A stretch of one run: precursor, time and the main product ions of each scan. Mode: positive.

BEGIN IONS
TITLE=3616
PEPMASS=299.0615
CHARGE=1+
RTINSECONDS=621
73.0471 7
91.0574 8
99.0647 5
222.9644 6
227.0401 12
267.0182 7
268.9963 19
283.0473 42
285.0274 100
292.8176 5
299.0618 26
END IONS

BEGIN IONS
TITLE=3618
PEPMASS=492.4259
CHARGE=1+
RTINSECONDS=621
147.0201 3
153.0030 22
155.0189 14
171.0137 100
193.2384 3
213.9106 3
221.1028 6
222.1118 3
223.1176 9
239.1129 27
272.0698 3
391.3060 19
417.9509 3
475.3982 43
END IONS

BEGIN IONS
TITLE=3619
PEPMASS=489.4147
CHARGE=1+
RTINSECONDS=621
86.0330 82
89.0282 92
95.1101 89
123.0412 100
176.8538 91
264.8365 87
END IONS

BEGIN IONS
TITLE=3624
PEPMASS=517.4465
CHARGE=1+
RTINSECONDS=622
74.9064 57
80.0240 65
84.1159 59
111.9656 59
112.9731 52
127.9229 55
162.0967 59
171.0138 100
352.1109 61
510.9986 73
END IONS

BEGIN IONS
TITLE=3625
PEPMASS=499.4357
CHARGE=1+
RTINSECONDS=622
137.0083 4
153.0031 17
155.0187 19
171.0136 100
221.1019 3
223.1171 5
239.1125 15
391.3048 12
475.3983 9
END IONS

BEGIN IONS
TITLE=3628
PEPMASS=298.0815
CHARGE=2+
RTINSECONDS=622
91.0570 3
267.9988 3
282.0505 9
284.0304 20
300.0614 100
END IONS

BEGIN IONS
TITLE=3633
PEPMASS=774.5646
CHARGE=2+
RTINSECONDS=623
74.0966 3
86.0960 8
124.9997 3
184.0732 100
676.6900 2
END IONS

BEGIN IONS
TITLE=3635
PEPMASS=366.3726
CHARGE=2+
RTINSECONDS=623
88.0756 2
185.0421 6
186.0452 5
203.0522 14
204.0559 17
284.2943 100
366.3723 84
END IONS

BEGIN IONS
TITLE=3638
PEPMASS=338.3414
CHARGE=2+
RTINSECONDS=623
57.0699 25
67.0544 10
69.0699 35
71.0855 17
81.0701 12
83.0854 39
85.1012 12
91.3480 7
93.0698 10
95.0852 24
97.0648 9
97.1010 38
100.0756 10
109.1010 13
111.0806 7
111.1168 18
114.0914 12
121.1012 10
123.1168 10
125.1326 8
135.1166 12
137.1315 9
164.9202 7
226.1170 7
256.2625 69
303.3039 12
321.3144 24
338.3409 100
END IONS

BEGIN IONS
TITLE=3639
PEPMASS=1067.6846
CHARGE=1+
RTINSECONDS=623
92.9376 4
93.0586 4
95.0854 5
117.8539 3
145.9992 4
162.0756 28
240.8815 3
244.2264 7
272.1267 5
306.3148 9
324.3253 15
532.5056 4
550.5179 100
568.5256 20
685.3114 4
END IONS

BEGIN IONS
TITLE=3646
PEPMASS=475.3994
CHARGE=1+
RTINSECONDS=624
123.0414 10
153.0029 24
171.0138 100
172.9918 12
239.1128 19
324.2287 11
END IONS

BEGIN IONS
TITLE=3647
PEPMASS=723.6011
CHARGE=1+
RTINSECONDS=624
51.9941 5
63.0522 5
73.9787 5
89.0153 5
89.0307 7
183.0855 7
184.0732 21
484.8808 6
492.3989 7
685.9755 7
723.5999 100
END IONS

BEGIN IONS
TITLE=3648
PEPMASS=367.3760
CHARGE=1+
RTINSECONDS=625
50.9392 2
57.0701 3
76.0415 2
79.9776 2
83.0851 2
85.1014 3
88.0757 3
91.9912 4
185.0415 3
203.0522 7
204.0542 3
205.0572 5
214.9858 7
284.2937 30
285.2977 81
365.3224 3
367.3755 100
END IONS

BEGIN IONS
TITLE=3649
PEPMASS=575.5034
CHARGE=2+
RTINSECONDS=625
53.9519 10
55.0544 34
57.0699 23
61.1126 11
64.3636 9
67.0541 54
69.0700 80
80.4100 10
81.0697 78
81.2059 9
83.0854 67
93.0698 25
95.0854 100
97.0645 12
97.1011 51
107.0851 20
109.1011 37
111.1165 12
121.1009 34
123.1161 22
134.6380 11
135.1164 31
149.1325 22
190.7190 12
209.6355 10
237.2215 16
505.2301 12
575.4985 49
END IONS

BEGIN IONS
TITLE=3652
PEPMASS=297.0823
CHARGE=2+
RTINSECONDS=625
73.0467 2
91.0573 3
225.0424 3
266.9982 4
281.0502 11
283.0299 18
299.0610 100
END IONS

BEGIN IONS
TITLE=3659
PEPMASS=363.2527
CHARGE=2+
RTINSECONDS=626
57.0700 86
99.1166 2
149.0231 100
167.0336 3
END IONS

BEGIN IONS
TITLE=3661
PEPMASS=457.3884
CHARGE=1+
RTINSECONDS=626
117.0360 2
137.0083 4
153.0030 23
155.0188 21
171.0136 100
223.1174 3
239.1125 7
391.3030 3
END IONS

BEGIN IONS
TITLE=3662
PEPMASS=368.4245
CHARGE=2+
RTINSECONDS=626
53.8674 2
60.3742 2
82.3941 2
88.7195 2
97.9327 2
102.3736 2
134.1629 2
174.7172 2
272.7293 2
285.2956 3
286.3009 5
368.4239 100
383.5366 2
END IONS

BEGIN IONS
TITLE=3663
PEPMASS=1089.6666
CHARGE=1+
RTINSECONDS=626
119.1013 15
140.8154 18
215.8314 16
240.0649 16
364.1211 19
518.3965 19
522.1434 37
590.5118 43
766.5398 52
928.6044 41
1089.6654 100
END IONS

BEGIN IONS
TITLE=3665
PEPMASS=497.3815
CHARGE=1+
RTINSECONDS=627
67.9006 10
85.0803 13
118.9303 12
124.8920 13
252.0816 13
349.2602 15
497.3804 100
END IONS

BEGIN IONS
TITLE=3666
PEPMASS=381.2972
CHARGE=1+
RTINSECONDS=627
57.0700 74
91.9916 100
95.0856 65
109.1006 45
214.0201 48
214.9837 48
END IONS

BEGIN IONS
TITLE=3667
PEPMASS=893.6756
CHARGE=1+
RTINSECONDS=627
151.8567 5
252.2676 6
264.2679 100
282.2782 11
551.5575 16
697.4014 6
850.6371 6
END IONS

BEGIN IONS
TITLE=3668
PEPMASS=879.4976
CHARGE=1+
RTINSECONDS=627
132.9091 6
286.9898 100
698.5081 9
868.9525 8
879.4867 11
END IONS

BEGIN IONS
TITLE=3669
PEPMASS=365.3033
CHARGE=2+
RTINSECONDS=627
185.0419 44
203.0523 100
365.3047 3
END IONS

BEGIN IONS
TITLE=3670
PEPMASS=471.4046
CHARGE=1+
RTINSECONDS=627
59.9885 3
62.8997 3
67.9733 3
135.0293 5
151.0239 22
153.0037 4
153.0396 47
155.0191 4
167.0188 39
169.0344 87
171.0130 10
185.0293 100
219.1219 4
237.1334 41
253.1277 7
405.3198 29
471.4045 4
END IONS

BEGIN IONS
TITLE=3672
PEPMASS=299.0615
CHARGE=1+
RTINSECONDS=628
71.9667 4
73.0468 9
75.0437 4
91.0572 13
91.1132 5
99.8711 4
108.1209 5
135.0026 6
268.9973 18
283.0490 42
285.0276 100
299.0607 19
END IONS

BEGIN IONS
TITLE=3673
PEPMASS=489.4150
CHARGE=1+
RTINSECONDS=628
59.0261 61
103.0188 70
151.0015 81
236.8700 74
309.7905 100
333.8089 75
439.7527 94
452.9065 82
END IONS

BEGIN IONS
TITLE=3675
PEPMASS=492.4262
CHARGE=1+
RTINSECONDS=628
56.9910 2
63.9406 2
91.9973 4
153.0032 23
155.0189 24
171.0136 100
184.9265 3
221.1019 6
223.1172 11
233.9953 3
239.1123 24
273.0120 3
291.2560 3
367.3871 3
391.3055 26
457.3836 4
475.3991 45
END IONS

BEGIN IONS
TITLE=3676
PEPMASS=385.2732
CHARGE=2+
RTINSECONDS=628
57.0335 15
67.0543 54
71.0854 13
79.0541 49
81.0696 36
89.2250 11
91.0541 44
93.0697 51
94.1430 11
95.0854 35
97.6371 12
103.1559 11
105.0696 26
107.0853 19
109.9351 11
117.0697 24
119.0851 22
123.0415 14
131.0853 22
133.1013 21
143.0853 14
145.1010 16
147.1162 12
185.1319 12
287.1246 30
324.3255 100
354.5556 12
385.2739 18
END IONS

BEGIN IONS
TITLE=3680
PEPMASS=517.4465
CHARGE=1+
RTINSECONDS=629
58.9800 62
79.0232 58
89.0069 81
171.0138 100
174.0025 66
183.7861 71
351.7849 79
441.1973 80
END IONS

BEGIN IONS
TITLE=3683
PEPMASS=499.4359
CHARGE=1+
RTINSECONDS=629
137.0084 3
153.0032 22
155.0187 22
171.0137 100
221.1018 3
223.1170 7
239.1122 15
391.3054 9
475.3988 9
END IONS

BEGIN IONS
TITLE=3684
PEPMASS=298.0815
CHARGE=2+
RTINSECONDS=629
266.0190 2
267.9984 3
282.0508 10
283.0301 2
284.0303 20
300.0616 100
END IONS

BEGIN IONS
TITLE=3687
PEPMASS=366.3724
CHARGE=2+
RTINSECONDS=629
55.0542 3
83.0852 3
88.0753 3
91.9908 2
113.9950 2
119.5948 2
126.0546 3
134.9338 2
144.0654 3
154.5215 3
165.9634 2
180.5624 2
185.0417 13
186.0451 14
189.8344 2
203.0521 39
204.0557 34
204.0862 3
241.3507 2
284.2943 100
366.3721 93
END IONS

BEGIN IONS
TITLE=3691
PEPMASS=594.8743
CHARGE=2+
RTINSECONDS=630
82.0649 2
90.7395 2
95.9519 2
129.6416 2
140.6955 2
204.7564 2
210.4207 3
214.0265 2
226.0675 3
252.2673 3
264.2679 100
265.2709 7
282.2787 8
287.3173 2
314.0833 19
339.0462 2
347.0935 14
365.1046 38
505.3849 2
524.0757 2
551.5533 3
612.2051 4
638.1827 6
656.2029 14
665.6933 3
796.1160 2
1078.9294 3
END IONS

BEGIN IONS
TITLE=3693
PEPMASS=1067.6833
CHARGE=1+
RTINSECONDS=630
162.0757 26
286.9897 19
294.0771 8
306.3140 14
324.3262 22
525.1615 11
550.5175 100
568.5256 24
756.2807 9
END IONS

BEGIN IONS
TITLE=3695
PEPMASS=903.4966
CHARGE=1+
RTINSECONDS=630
268.9776 3
286.9897 100
304.9998 4
395.3139 2
485.2066 5
697.9046 2
838.9486 2
903.4969 8
END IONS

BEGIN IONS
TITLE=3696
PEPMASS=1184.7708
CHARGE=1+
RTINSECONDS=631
166.9858 2
252.2673 9
264.2680 100
274.0919 5
282.2785 12
286.9889 2
287.3134 3
355.2707 2
356.3624 2
448.6810 2
533.5450 5
551.5552 9
737.3597 2
875.6542 3
1170.7098 2
END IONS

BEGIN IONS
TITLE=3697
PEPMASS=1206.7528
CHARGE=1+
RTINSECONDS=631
296.1625 2
365.1055 3
753.6003 9
915.6557 100
1162.7461 6
END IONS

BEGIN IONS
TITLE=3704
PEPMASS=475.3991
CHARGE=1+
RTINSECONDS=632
153.0039 12
155.0185 23
171.0138 100
239.1141 10
END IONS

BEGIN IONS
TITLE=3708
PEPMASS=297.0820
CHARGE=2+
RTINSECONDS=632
73.0467 2
91.0572 3
225.0423 3
266.9985 4
281.0502 11
283.0299 20
299.0611 100
END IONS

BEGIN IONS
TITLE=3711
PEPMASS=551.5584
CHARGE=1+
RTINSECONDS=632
82.0649 3
252.2678 11
264.2679 100
282.2790 13
287.3116 3
END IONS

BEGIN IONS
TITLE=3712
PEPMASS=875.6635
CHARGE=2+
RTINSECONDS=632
80.2370 4
95.0859 4
183.1474 5
262.7007 5
264.2683 100
272.4337 5
390.2410 5
535.5559 5
683.1525 6
696.3342 5
788.1583 6
END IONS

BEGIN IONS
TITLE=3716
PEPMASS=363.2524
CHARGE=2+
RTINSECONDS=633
57.0700 84
99.1168 2
149.0231 100
END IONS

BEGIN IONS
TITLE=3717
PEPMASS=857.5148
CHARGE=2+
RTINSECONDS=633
59.8891 3
74.8724 4
81.0697 5
83.0855 5
89.0192 3
95.0856 8
121.1009 5
123.9081 4
139.6209 4
141.0082 4
171.0018 4
283.0181 100
344.8437 4
408.7800 5
415.2725 4
575.5011 13
606.5189 5
END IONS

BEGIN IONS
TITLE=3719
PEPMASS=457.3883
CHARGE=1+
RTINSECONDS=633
137.0080 4
153.0030 22
155.0187 24
171.0137 100
223.1192 3
239.1130 9
391.3031 4
END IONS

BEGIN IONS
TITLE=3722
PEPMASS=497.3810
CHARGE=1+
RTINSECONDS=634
54.0590 21
91.9913 37
104.1034 19
333.9648 21
361.7001 23
497.3795 100
END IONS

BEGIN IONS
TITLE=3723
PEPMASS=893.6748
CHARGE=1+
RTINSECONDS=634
252.2685 8
264.2680 100
282.2793 13
533.5469 6
551.5587 17
721.2224 2
END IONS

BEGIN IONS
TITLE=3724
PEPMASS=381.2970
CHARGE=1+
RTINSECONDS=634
57.0701 58
71.0851 76
83.0859 65
83.9911 58
109.1011 100
181.1590 67
353.3591 84
END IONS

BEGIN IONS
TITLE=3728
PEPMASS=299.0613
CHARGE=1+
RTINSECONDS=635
50.0083 3
73.0468 14
91.0572 14
93.9080 4
147.8102 5
227.0405 8
267.0175 8
268.9960 19
283.0484 44
285.0273 100
299.0629 34
END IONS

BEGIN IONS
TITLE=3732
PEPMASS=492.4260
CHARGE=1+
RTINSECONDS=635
60.0559 3
78.0149 2
91.9919 4
93.8854 2
137.0085 4
153.0027 16
155.0187 20
171.0137 100
193.9733 2
215.1537 3
221.1027 6
223.1180 10
239.1127 25
241.9422 2
295.3680 3
391.3052 17
457.3892 3
475.3982 46
END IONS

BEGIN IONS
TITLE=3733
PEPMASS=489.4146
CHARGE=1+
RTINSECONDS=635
67.9946 55
185.0293 97
313.9295 74
365.1444 62
489.4151 100
END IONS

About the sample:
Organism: Homo sapiens
Mass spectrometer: Thermo Q Exactive Orbitrap
Preparation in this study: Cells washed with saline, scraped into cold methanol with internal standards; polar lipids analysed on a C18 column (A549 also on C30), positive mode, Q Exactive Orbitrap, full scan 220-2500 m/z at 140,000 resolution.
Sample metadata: treatment: 13C3 serine tracer; time: 24 hours; material: lung cancer cells; strain: A549; genotype: wild type; method: reversed phase C18, positive mode
Title: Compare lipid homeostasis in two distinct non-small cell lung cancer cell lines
